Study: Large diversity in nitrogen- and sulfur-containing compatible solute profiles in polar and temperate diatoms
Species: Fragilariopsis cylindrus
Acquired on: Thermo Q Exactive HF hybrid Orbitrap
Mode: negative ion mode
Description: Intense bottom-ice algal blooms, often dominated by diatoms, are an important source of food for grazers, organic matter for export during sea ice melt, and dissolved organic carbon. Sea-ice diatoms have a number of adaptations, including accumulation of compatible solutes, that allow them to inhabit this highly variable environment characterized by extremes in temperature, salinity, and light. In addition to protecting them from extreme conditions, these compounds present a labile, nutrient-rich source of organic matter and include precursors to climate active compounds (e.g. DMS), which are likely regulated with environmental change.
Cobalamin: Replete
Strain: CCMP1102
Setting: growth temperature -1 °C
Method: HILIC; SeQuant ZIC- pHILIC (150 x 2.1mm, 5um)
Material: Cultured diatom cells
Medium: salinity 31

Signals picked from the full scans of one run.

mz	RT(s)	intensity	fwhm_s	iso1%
114.935	291	5.9e5	6	-
235.121	291	9.6e4	6	-
91.021	293	1.4e5	25	-
206.163	293	1.2e5	18	-
122.975	293	1.1e5	5	-
60.869	294	5.2e5	8	-
60.957	294	2.1e5	8	-
172.957	294	1.7e5	44	-
93.000	295	4.0e5	13	-
114.055	295	1.9e5	16	-
89.023	297	3.5e5	51	-
117.055	297	9.6e4	8	-
112.998	299	1.8e5	28	-
72.992	300	1.3e5	11	-
61.016	301	5.9e5	17	-
130.040	301	3.4e5	4	-
95.024	301	2.6e5	6	-
136.051	301	2.5e5	6	-
134.035	301	2.4e5	19	-
114.019	301	1.6e5	6	-
115.039	301	1.4e5	26	-
283.637	301	8.9e4	8	-
61.017	302	3.5e5	20	-
214.082	302	1.9e5	6	-
88.003	302	1.4e5	9	-
96.008	302	1.3e5	18	-
117.018	302	9.5e4	6	-
152.001	303	2.7e5	39	-
100.984	303	1.9e5	53	-
227.450	303	1.9e5	10	-
114.935	305	5.2e5	12	-
60.980	305	5.1e5	5	-
61.004	305	3.5e5	10	-
61.027	305	3.4e5	23	-
116.933	305	2.9e5	93	-
239.140	305	1.4e5	33	-
73.028	306	1.8e5	7	-
60.869	309	5.6e5	11	-
91.021	309	1.2e5	10	-
87.008	310	1.5e5	10	-
61.028	311	1.3e5	6	-
91.029	312	6.9e5	5	-
92.024	312	4.5e5	7	-
261.096	312	4.5e5	18	-
101.060	312	1.6e5	21	-
209.969	312	1.5e5	4	-
169.098	312	1.5e5	16	-
72.992	312	1.4e5	17	-
96.008	312	1.1e5	7	-
114.018	312	1.0e5	5	-
88.039	312	1.0e5	7	-
165.019	313	1.7e5	11	-
61.010	313	1.6e5	18	-
61.017	316	7.1e5	4	-
493.096	317	3.0e5	6	-
61.005	317	2.2e5	16	-
68.013	319	7.1e5	3	-
120.056	319	6.7e5	5	-
82.029	319	5.8e5	5	-
121.051	319	5.8e5	5	-
105.045	319	5.7e5	5	-
81.045	319	5.6e5	5	-
136.051	319	5.6e5	7	-
130.040	319	4.9e5	8	-
118.040	319	4.6e5	5	-
124.051	319	4.1e5	5	-
134.035	319	4.1e5	5	-
148.051	319	3.9e5	7	-
133.051	319	3.8e5	5	-
107.024	319	3.6e5	5	-
95.024	319	3.5e5	5	-
150.066	319	3.3e5	6	-
227.449	319	2.0e5	8	-
239.141	319	1.1e5	6	-
94.029	319	9.6e4	6	-
214.081	323	2.0e5	11	-
87.044	324	4.3e5	45	-
117.018	325	1.1e5	14	-
61.027	326	3.2e5	15	-
61.011	326	2.3e5	21	-
134.046	327	6.4e5	21	-
115.075	327	2.0e5	62	-
482.138	328	2.3e5	28	-
115.039	329	1.2e5	6	-
144.957	330	2.6e5	69	-
274.968	330	1.7e5	11	-
147.044	333	5.5e5	31	-
127.990	333	4.5e5	56	-
227.447	333	2.6e5	22	-
124.630	333	2.2e5	11	-
227.201	333	1.6e5	9	-
171.067	334	6.0e5	6	-
121.051	334	5.0e5	10	-
136.051	334	4.4e5	5	-
134.035	334	3.9e5	4	-
123.055	334	3.9e5	10	-
148.051	334	3.3e5	9	-
81.960	334	1.2e5	7	-
61.037	335	2.3e5	20	-
81.952	336	5.6e5	58	-
